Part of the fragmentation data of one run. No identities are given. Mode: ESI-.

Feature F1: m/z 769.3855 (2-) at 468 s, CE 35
769.3830  10000
285.1926  6010
760.8801  4991
760.3812  2927
146.9655  2724
638.3640  2424
1442.4716  2057
1286.3881  1914
123.9100  1902
206.3858  1902
237.0993  1885
563.5614  1848
745.4532  1842
617.2101  1776
190.7467  1759
169.0798  1662
118.7826  1653
66.6891  1651
83.6662  1648
200.1942  1604
99.8403  1583
72.4764  1567
127.5411  1536
56.0323  1406
85.1270  1346

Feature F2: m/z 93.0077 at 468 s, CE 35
58.4435  10000
83.3738  9844
50.0503  9517
76.6758  9463
71.2899  8799

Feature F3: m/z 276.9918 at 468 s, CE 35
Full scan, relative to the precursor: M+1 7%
192.9891  10000
61.9879  1312
208.9359  688
212.9944  630
191.0484  545
191.8465  480

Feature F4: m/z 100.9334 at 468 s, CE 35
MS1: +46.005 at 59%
61.4844  10000
87.6102  9438
99.3522  9229
95.5047  8638
70.1973  8438
71.4524  7998

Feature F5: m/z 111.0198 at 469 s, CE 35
69.8090  10000
59.2695  8872

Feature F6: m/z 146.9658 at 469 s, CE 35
61.9881  10000

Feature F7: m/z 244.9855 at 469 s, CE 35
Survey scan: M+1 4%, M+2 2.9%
180.9891  10000
68.9953  751
61.9880  617
142.8451  456
176.9081  420
134.8921  381

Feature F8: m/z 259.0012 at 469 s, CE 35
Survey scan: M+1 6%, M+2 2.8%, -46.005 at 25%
154.9921  10000
102.9485  8804
174.9985  8135
146.9380  3596
61.9879  2856
195.0044  2108
81.9355  1342
96.0443  1229
191.9454  1201
168.8225  1195

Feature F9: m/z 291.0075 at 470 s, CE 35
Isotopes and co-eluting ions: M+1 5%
186.9984  10000
166.9922  6509
116.9955  3997
207.0044  2837
61.9880  1989
177.0589  793
149.9214  786
125.0347  773

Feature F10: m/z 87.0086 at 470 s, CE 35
84.8633  10000
61.6676  9990
61.9148  9961
51.8953  9526
51.4307  9429

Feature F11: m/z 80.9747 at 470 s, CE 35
72.7283  10000
56.6699  9453
74.7988  9141
67.2147  9023

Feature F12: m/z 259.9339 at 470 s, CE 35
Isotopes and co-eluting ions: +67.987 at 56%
61.9881  10000
191.9462  4141
154.9920  3801
174.9985  1874
163.9513  1871
83.0041  1263
143.1017  1263
147.9887  1229
134.1453  1094

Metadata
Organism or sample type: Vibrio cholerae
Instrument: Thermo Fusion Orbitrap
Material: bacterial cells
Method: rp neg
Strain: N16961 background
Sample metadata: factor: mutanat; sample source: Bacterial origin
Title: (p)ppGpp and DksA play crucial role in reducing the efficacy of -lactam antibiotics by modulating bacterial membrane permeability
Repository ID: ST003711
